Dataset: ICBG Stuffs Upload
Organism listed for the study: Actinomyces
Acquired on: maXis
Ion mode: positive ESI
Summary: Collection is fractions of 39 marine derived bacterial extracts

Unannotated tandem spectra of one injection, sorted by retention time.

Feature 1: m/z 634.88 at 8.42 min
70.84:18 117.09:20 123.04:18 151.15:22 158.96:28 158.99:26 199.09:22 203.02:22 226.95:100 227.96:37 265.09:22 273.12:21 280.10:22 283.28:19 302.85:18 305.17:21 322.02:17 349.02:21 371.22:18 383.30:17 395.17:17 395.25:21 461.33:20 486.86:19 493.09:18 575.42:22 598.41:20 598.87:24 610.42:26 617.36:20 621.15:21 631.07:21 631.46:17 631.72:25 632.43:24 634.50:21

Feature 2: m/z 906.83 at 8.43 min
90.39:18 97.17:14 104.58:15 158.96:42 166.35:17 174.94:14 209.00:16 218.91:13 226.71:15 226.95:100 227.95:15 242.93:18 251.12:16 293.17:14 301.21:14 319.81:17 327.15:16 330.89:14 359.23:13 362.93:56 420.87:18 430.91:37 463.19:17 498.90:14 505.25:14 557.04:15 621.80:15 633.77:17 640.84:17 670.76:16 679.81:15 726.68:16 837.77:14 844.58:13 865.20:17 906.47:17

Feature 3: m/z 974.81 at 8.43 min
80.84:27 135.00:26 149.67:26 158.96:29 160.45:31 176.73:24 224.09:37 226.95:100 259.98:23 292.91:31 293.01:24 294.93:25 298.91:30 332.42:35 348.92:28 362.25:24 362.93:45 363.95:36 368.92:24 371.83:24 399.17:33 430.91:86 495.11:24 498.90:41 565.96:27 566.89:33 574.85:24 589.84:32 637.54:26 699.44:26 720.50:24 811.43:29 811.47:28 857.04:26 972.77:24 974.76:29

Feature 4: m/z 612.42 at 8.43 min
90.36:40 120.98:35 122.06:31 135.00:33 158.97:32 208.29:37 226.95:31 255.11:34 261.14:35 267.01:30 270.98:35 280.92:34 339.21:31 344.83:30 367.78:40 371.26:32 400.97:39 420.88:36 429.29:33 456.84:38 481.38:43 509.28:40 538.65:35 543.52:34 555.52:30 576.40:31 609.06:33 609.34:39 609.43:35 610.45:39 612.41:56 612.42:100 612.47:38 612.66:30 612.80:30

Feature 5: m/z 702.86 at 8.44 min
90.98:23 130.16:14 158.96:69 159.97:13 176.06:16 184.88:12 221.06:14 226.90:17 226.95:100 227.95:24 237.11:12 243.96:15 295.17:12 317.17:14 359.30:12 359.35:16 360.02:14 363.93:13 387.19:15 391.15:15 420.69:19 437.77:13 530.46:12 598.70:19 634.42:13 655.51:13 658.52:15 674.78:15 678.13:20 699.54:15 699.65:19 699.97:21 700.43:15 701.13:13 702.47:14 702.83:12

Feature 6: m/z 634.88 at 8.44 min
86.62:15 90.97:14 91.98:14 109.10:20 113.83:13 126.13:17 140.68:14 149.10:18 158.96:52 159.96:17 193.57:13 226.95:100 227.95:13 230.93:13 235.13:18 247.20:15 294.94:14 298.94:13 304.85:15 362.93:13 421.25:16 430.18:14 482.81:14 529.35:12 551.45:12 566.43:13 567.51:12 571.40:12 589.51:14 604.91:13 609.59:23 631.42:14 632.55:14 633.16:20 634.94:14 635.14:16

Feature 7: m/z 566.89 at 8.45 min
64.82:21 68.10:17 70.91:18 85.31:20 90.98:22 101.48:23 103.60:24 117.58:22 149.14:23 158.96:81 159.97:17 162.95:40 167.14:31 184.76:20 203.11:17 216.07:19 223.83:15 226.95:100 284.84:27 386.27:19 387.29:17 406.84:17 421.85:18 429.29:30 452.78:18 497.35:18 503.32:18 532.35:16 532.85:22 535.32:19 562.43:18 563.39:17 565.12:18 565.31:20 566.87:16 567.28:17

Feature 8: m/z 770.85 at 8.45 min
71.42:18 90.98:9 103.64:8 151.79:9 158.12:8 158.96:25 195.06:8 226.67:8 226.95:100 227.95:13 293.13:9 295.95:8 296.85:9 309.17:8 331.21:9 335.22:10 362.93:30 362.98:9 366.94:9 389.34:9 417.37:8 430.91:8 442.21:8 485.84:8 491.35:9 504.28:8 521.97:10 523.37:8 544.34:8 624.52:8 634.53:8 638.81:8 709.63:9 750.81:11 750.85:9 768.67:10

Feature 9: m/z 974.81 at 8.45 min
47.73:17 90.97:12 116.41:11 137.14:17 158.96:14 184.90:14 200.44:16 216.58:12 226.95:100 227.96:16 262.07:12 266.07:14 275.16:12 290.22:13 294.95:15 314.43:16 317.15:13 362.92:58 363.93:12 369.21:13 426.94:13 430.91:27 431.91:14 432.32:13 468.83:13 498.88:12 523.17:17 564.43:11 567.88:13 631.11:12 704.92:17 772.04:16 773.66:13 798.32:12 881.70:16 973.20:12

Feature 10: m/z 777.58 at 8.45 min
158.96:17 192.71:12 226.21:9 226.95:9 237.11:9 244.97:7 249.04:8 268.95:8 269.25:9 278.19:10 281.25:8 282.96:8 291.22:7 294.95:8 298.98:8 315.90:7 344.84:9 362.86:7 362.93:8 389.45:10 399.17:7 430.92:9 439.16:8 473.84:8 535.28:7 539.26:10 541.14:10 615.69:8 637.80:9 639.51:8 678.18:8 681.84:7 709.56:8 722.78:11 742.19:9 777.57:100

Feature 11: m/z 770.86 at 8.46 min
45.24:14 46.26:13 47.31:14 65.86:12 86.23:12 90.97:12 111.04:13 139.14:13 158.97:54 163.07:14 221.05:14 226.87:15 226.95:100 227.00:17 228.96:13 242.93:13 265.12:13 279.12:13 301.22:13 362.92:29 387.25:13 417.21:13 428.33:13 430.91:24 477.79:15 690.52:19 699.72:13 710.53:12 734.50:16 748.52:14 767.45:15 767.72:15 767.79:14 768.64:14 770.66:15 771.16:12

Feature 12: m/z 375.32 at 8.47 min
47.67:4 128.96:37 130.26:28 151.21:100 157.58:28 175.03:32 180.98:32 199.14:10 220.11:38 222.90:22 248.11:32 288.56:25 327.19:31 329.23:23 373.18:18 373.23:19 375.20:30 375.25:29

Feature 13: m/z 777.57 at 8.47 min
133.99:13 135.00:14 158.96:13 159.03:13 216.92:13 226.95:26 243.95:15 251.12:11 271.10:15 279.15:11 301.21:12 359.26:12 362.14:13 362.94:13 371.16:16 388.85:12 415.77:12 437.18:28 437.24:15 447.30:12 507.13:12 510.28:12 522.99:13 533.08:11 577.34:13 650.39:14 662.74:13 669.63:12 690.04:12 733.58:11 741.44:12 742.98:15 750.48:13 751.50:12 774.52:12 777.57:100

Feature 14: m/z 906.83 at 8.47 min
108.20:15 132.99:18 156.51:13 158.96:25 171.18:15 174.94:14 182.28:14 193.08:17 195.09:16 222.54:19 226.12:17 226.59:15 226.95:100 242.94:14 256.95:15 268.97:14 270.57:14 294.94:15 298.10:19 361.24:13 362.92:70 363.96:14 393.13:17 430.92:69 431.91:13 469.93:14 498.96:16 594.93:14 601.48:15 632.56:14 652.45:17 727.35:14 728.87:15 837.61:19 847.82:18 904.11:18

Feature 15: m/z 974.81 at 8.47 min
99.36:15 106.16:13 111.86:14 156.31:13 158.96:47 160.82:15 176.79:15 180.89:12 181.09:13 195.60:13 195.75:12 204.05:15 226.95:100 247.06:13 250.03:19 281.10:16 283.99:16 301.20:14 329.25:13 362.93:82 373.28:13 382.01:15 384.88:13 430.92:48 436.17:15 451.20:13 465.26:14 473.99:14 498.87:14 551.46:15 566.90:14 569.53:14 610.88:15 634.87:16 662.94:13 742.50:25

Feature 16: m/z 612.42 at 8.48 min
121.99:13 128.96:11 140.08:12 151.08:15 173.13:11 175.04:11 224.89:10 226.95:12 239.09:12 255.17:16 268.43:15 270.99:13 326.30:14 337.16:10 370.87:12 406.82:12 434.24:10 492.79:11 497.43:12 542.86:13 543.51:12 556.42:10 580.07:14 581.36:10 609.31:11 609.37:11 609.42:12 609.78:19 610.08:15 610.34:14 610.41:17 610.46:14 612.29:15 612.41:100

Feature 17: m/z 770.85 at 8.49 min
90.97:12 94.06:12 95.50:10 109.10:14 132.97:10 152.05:10 158.96:57 159.97:11 178.61:10 189.05:12 197.06:11 226.95:100 226.98:10 227.98:13 251.14:12 255.06:12 263.58:9 298.20:13 362.93:13 390.28:12 429.37:10 430.22:11 434.90:10 527.38:10 659.93:10 696.44:11 703.59:10 704.42:10 713.51:10 715.14:15 745.48:15 745.85:12 751.98:13 754.00:12 767.50:11 768.50:13

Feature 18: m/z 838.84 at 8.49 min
51.52:7 87.11:8 88.72:7 144.00:7 156.57:9 158.96:30 158.99:8 159.98:10 179.90:8 226.95:100 255.16:8 259.09:7 294.58:9 294.94:17 315.18:9 329.23:10 362.93:18 363.94:8 363.98:8 371.26:8 390.17:8 430.92:23 439.15:7 467.21:9 472.87:7 475.42:7 503.00:8 514.34:11 583.45:9 599.22:7 612.41:7 634.91:11 718.90:8 771.49:11 801.55:8 837.22:7

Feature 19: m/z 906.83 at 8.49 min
92.05:13 117.06:15 123.05:11 132.92:9 158.96:14 189.02:12 192.32:11 226.86:11 226.95:100 227.96:20 229.02:10 233.12:10 279.14:10 294.94:17 294.99:9 341.14:13 362.93:26 364.94:10 398.84:10 430.12:12 430.91:26 431.90:10 496.17:12 502.97:12 507.14:12 534.85:12 580.78:12 599.79:10 604.82:11 672.53:11 694.48:11 713.17:9 787.70:10 904.07:11 904.12:11 906.62:10

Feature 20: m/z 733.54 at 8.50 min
90.97:12 103.98:11 122.03:11 158.97:24 174.13:14 177.08:12 189.09:15 226.95:20 239.13:12 241.08:12 274.92:11 277.09:12 325.20:11 326.90:11 329.23:11 330.88:12 352.89:12 361.20:11 362.92:11 407.26:11 420.94:11 430.90:12 449.29:12 509.24:13 513.28:11 575.43:12 660.43:13 663.44:11 682.69:12 712.80:13 729.98:11 730.46:16 730.83:12 730.99:11 731.49:12 733.55:100

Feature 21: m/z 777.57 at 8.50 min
56.16:20 123.08:24 158.96:31 226.95:55 230.92:20 329.15:22 362.88:21 362.93:22 363.89:31 381.31:24 406.12:20 415.28:23 438.21:27 439.16:26 495.39:20 496.35:21 505.27:24 507.14:21 508.17:26 518.24:21 570.85:20 577.86:22 579.73:21 583.48:22 661.51:23 669.48:25 707.57:21 722.62:22 751.81:26 753.14:22 755.18:27 758.46:20 760.18:22 774.51:20 775.46:20 777.57:100

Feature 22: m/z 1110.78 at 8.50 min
113.61:22 132.99:25 158.85:25 158.97:22 160.98:25 183.61:26 191.25:21 226.95:100 234.43:24 294.94:37 361.93:21 362.93:100 382.16:22 430.92:91 431.90:22 433.97:20 442.11:21 497.38:25 498.90:21 500.87:23 501.01:21 542.85:26 545.45:23 566.89:32 601.12:22 608.80:21 635.87:30 702.89:22 718.31:21 731.75:19 850.77:21 896.77:36 939.76:24 977.43:29 1002.76:21 1054.62:28

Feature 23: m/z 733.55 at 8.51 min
132.99:8 158.96:7 160.90:8 166.07:9 166.09:9 181.08:7 189.04:7 189.08:6 211.10:7 226.95:32 226.99:10 237.22:8 279.15:7 362.89:8 370.89:7 374.88:7 445.38:9 463.19:7 503.39:7 527.40:7 543.28:8 557.52:7 559.88:7 576.40:7 582.60:7 599.48:11 688.12:9 689.42:6 711.04:7 713.97:7 730.00:7 730.66:7 731.17:10 731.58:7 731.82:8 733.55:100

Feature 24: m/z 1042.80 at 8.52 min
100.68:23 102.31:20 103.55:24 158.96:75 159.97:23 162.28:22 191.45:23 220.20:28 226.74:24 226.95:100 227.98:24 228.96:25 238.04:22 253.15:29 290.14:31 294.93:24 296.18:27 332.14:21 362.93:82 363.93:23 364.90:21 368.86:26 371.16:22 430.91:44 479.27:23 498.90:50 524.83:19 564.29:20 566.16:28 626.90:24 634.83:22 701.78:22 813.76:27 842.52:21 922.10:20 979.65:23

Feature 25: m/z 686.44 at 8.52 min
219.07:27 230.94:27 233.08:26 291.24:26 298.92:30 310.74:30 312.28:27 329.22:29 369.12:27 369.42:28 418.97:27 421.85:29 455.35:29 460.84:27 473.42:29 485.32:27 543.44:30 545.38:27 554.37:33 554.87:31 563.36:27 599.46:26 617.48:26 624.82:31 663.11:31 682.93:30 683.13:27 683.55:54 684.40:25 684.46:36 684.54:27 684.61:43 686.11:29 686.44:100 686.52:25 686.81:29

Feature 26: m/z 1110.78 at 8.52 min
133.10:31 135.01:26 150.66:24 181.90:18 226.95:100 226.99:25 227.96:20 228.94:20 270.98:23 287.00:23 301.25:20 317.13:18 362.92:39 375.27:19 383.97:28 491.45:21 498.91:28 499.33:22 499.90:26 531.24:19 537.16:23 556.85:20 566.90:41 567.90:20 682.79:26 693.57:22 701.18:19 751.34:21 762.37:18 838.67:20 839.75:23 921.33:26 937.86:22 1028.21:32 1108.95:19 1110.40:18

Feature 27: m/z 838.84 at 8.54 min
48.75:10 87.93:10 120.13:13 134.99:12 158.96:27 185.83:13 189.06:11 217.01:13 226.95:100 228.98:12 247.92:12 263.12:11 270.97:10 271.98:11 294.94:12 325.51:15 344.85:12 362.93:24 362.93:20 365.24:10 411.26:11 413.26:13 419.31:11 430.92:25 496.25:11 498.90:11 568.97:10 621.94:12 643.46:10 674.45:10 707.57:10 803.54:10 817.23:11 835.15:12 835.48:13 838.99:11

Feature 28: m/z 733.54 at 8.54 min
120.31:15 158.95:13 173.13:13 184.89:14 193.08:15 226.95:38 228.96:17 256.90:16 259.92:16 271.90:16 276.12:15 277.15:16 302.86:15 329.24:15 329.30:17 362.91:14 371.19:15 430.92:26 432.88:17 445.27:15 455.31:16 473.34:13 524.85:17 534.34:14 610.07:21 616.53:15 625.19:15 637.14:16 688.10:17 701.91:13 707.80:13 730.50:14 730.55:18 731.54:15 733.16:18 733.55:100

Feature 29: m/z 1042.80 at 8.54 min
68.00:21 112.05:27 115.07:17 139.07:20 158.96:36 189.09:18 216.57:24 226.95:100 242.93:23 243.94:17 307.17:18 362.92:56 363.94:30 393.15:22 395.29:18 430.92:52 438.19:21 439.14:18 447.09:21 493.34:20 500.91:19 565.73:20 566.92:20 596.76:22 638.50:20 645.55:21 671.27:20 711.83:23 719.07:20 729.31:18 738.25:28 796.74:20 886.73:18 977.75:21 997.28:19 1043.14:22

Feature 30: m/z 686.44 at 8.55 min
141.47:42 150.05:54 194.09:40 225.04:38 226.95:42 277.18:32 295.04:34 359.25:40 381.17:39 390.97:34 400.10:42 415.30:36 421.86:34 496.34:33 547.54:42 549.37:34 587.11:33 597.59:33 599.53:41 620.71:39 627.61:33 650.41:100 650.45:34 650.92:55 664.74:41 666.68:54 667.75:49 670.91:33 683.40:42 683.56:35 683.90:49 684.10:39 684.44:78 684.64:59 684.74:38 686.45:90

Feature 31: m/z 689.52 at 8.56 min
95.10:10 100.04:8 138.08:8 158.96:8 175.93:8 177.09:8 226.95:14 269.00:8 292.88:8 320.23:8 326.05:8 330.24:8 372.15:8 375.22:10 389.22:10 409.27:10 460.31:11 480.04:8 486.74:8 505.36:8 543.39:8 606.33:11 623.37:8 625.31:9 630.75:8 662.73:9 668.11:8 668.79:8 685.96:8 685.99:10 686.45:14 686.78:11 686.82:8 687.79:8 689.51:100 689.86:9

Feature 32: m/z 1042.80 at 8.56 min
101.59:31 107.98:37 142.93:25 158.96:28 183.06:28 190.79:29 193.57:31 223.99:24 225.08:22 226.95:100 227.00:22 228.96:35 249.15:29 255.13:27 273.13:24 329.24:24 339.83:23 362.93:45 371.20:24 409.22:22 430.91:88 431.92:43 436.85:21 449.42:34 491.27:24 498.89:49 498.92:22 504.15:25 613.77:22 637.42:23 644.75:30 655.07:23 706.83:22 756.79:23 866.76:21 893.05:22

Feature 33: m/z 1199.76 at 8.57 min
49.33:41 107.65:28 212.20:29 219.16:30 220.18:27 226.95:32 233.00:30 242.93:23 256.96:33 361.17:29 389.30:25 417.15:38 419.23:26 421.97:34 466.21:27 488.13:31 488.84:28 501.23:28 515.89:26 541.39:32 652.38:24 652.90:26 672.12:24 715.27:23 731.71:26 749.55:34 799.58:34 799.68:26 809.70:42 872.86:28 897.17:24 997.31:28 1094.71:32 1104.86:26 1144.72:24 1199.77:100

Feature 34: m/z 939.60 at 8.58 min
65.99:15 135.00:13 144.59:20 147.80:14 158.96:15 175.60:14 219.19:14 220.17:15 226.95:26 241.10:14 289.10:14 301.19:16 304.16:15 335.04:13 354.85:15 362.92:34 377.27:13 399.20:18 430.96:14 432.90:14 531.00:17 589.47:16 603.47:17 615.08:16 661.39:24 669.94:19 704.42:14 713.59:14 765.42:13 781.54:14 871.58:13 872.05:15 909.65:14 937.83:19 939.59:100 939.71:14

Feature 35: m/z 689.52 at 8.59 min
90.97:11 121.41:8 123.04:9 135.00:8 158.96:17 172.13:8 185.92:9 187.08:9 226.95:9 230.92:9 237.15:9 263.16:9 281.00:9 303.22:9 352.90:8 366.90:10 392.85:10 413.26:8 422.86:9 431.89:8 443.36:11 502.45:10 512.80:11 548.45:9 554.91:13 627.59:10 654.18:10 669.28:9 669.42:11 671.19:10 680.20:10 682.41:9 686.43:22 687.80:11 689.52:100 689.67:10

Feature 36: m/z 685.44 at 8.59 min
125.01:23 136.64:25 158.97:30 174.53:26 195.17:22 201.07:22 213.13:29 217.06:22 224.44:24 230.93:34 265.95:23 319.24:24 346.80:24 359.05:30 361.24:20 392.83:27 457.39:37 476.04:29 488.37:33 548.39:25 575.31:26 593.15:22 597.41:22 597.56:25 603.76:36 606.40:28 625.47:23 625.55:22 670.95:36 682.93:26 683.51:34 683.58:94 683.67:34 685.44:100 685.62:23 685.70:30

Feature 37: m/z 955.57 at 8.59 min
127.15:33 149.05:26 158.99:34 226.95:26 230.94:21 264.97:23 278.46:22 345.23:25 362.14:26 411.13:23 430.94:28 434.90:27 448.83:23 477.12:28 498.93:33 499.39:26 527.30:26 576.56:23 618.28:30 635.47:28 674.81:25 698.36:26 727.11:23 728.72:22 747.76:24 759.63:22 772.06:26 855.31:24 864.72:22 905.78:23 938.97:28 944.81:25 953.63:26 953.69:30 953.81:24 955.57:100

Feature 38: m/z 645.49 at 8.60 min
99.45:11 122.61:13 151.75:10 158.96:15 173.08:19 174.13:10 213.48:10 219.13:10 226.95:18 241.00:11 243.95:10 263.09:9 263.13:10 300.57:10 306.25:11 312.87:12 371.16:9 374.16:9 380.21:9 398.28:10 455.30:12 489.40:9 509.31:9 560.33:11 572.28:9 572.60:10 606.41:10 609.83:10 621.09:19 633.23:11 641.94:12 642.42:10 643.77:10 645.35:11 645.49:100 645.75:10

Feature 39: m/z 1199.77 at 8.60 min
50.80:21 158.97:16 161.09:15 168.81:16 220.17:19 226.96:33 247.52:14 261.08:14 293.20:16 294.94:16 363.94:15 386.16:16 397.89:20 421.88:19 430.89:17 448.58:16 451.22:15 456.84:21 488.88:15 566.93:20 574.83:18 592.28:20 628.40:19 718.86:15 796.55:15 805.37:17 842.25:18 885.02:15 921.58:18 940.97:15 954.58:16 1071.47:19 1176.56:17 1190.28:15 1199.77:100 1200.01:16

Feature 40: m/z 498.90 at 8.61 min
52.81:9 90.98:8 136.12:5 158.97:100 159.05:2 161.13:3 161.17:2 161.25:5 161.39:4 184.88:8 195.10:9 226.95:23 230.93:7 299.20:5 324.84:4 342.62:8 347.24:3 362.85:9 363.36:7 399.36:5 439.16:11 455.38:7 481.34:6 483.30:7 496.26:8 496.30:8 496.83:12 497.24:9 497.38:9 499.26:8
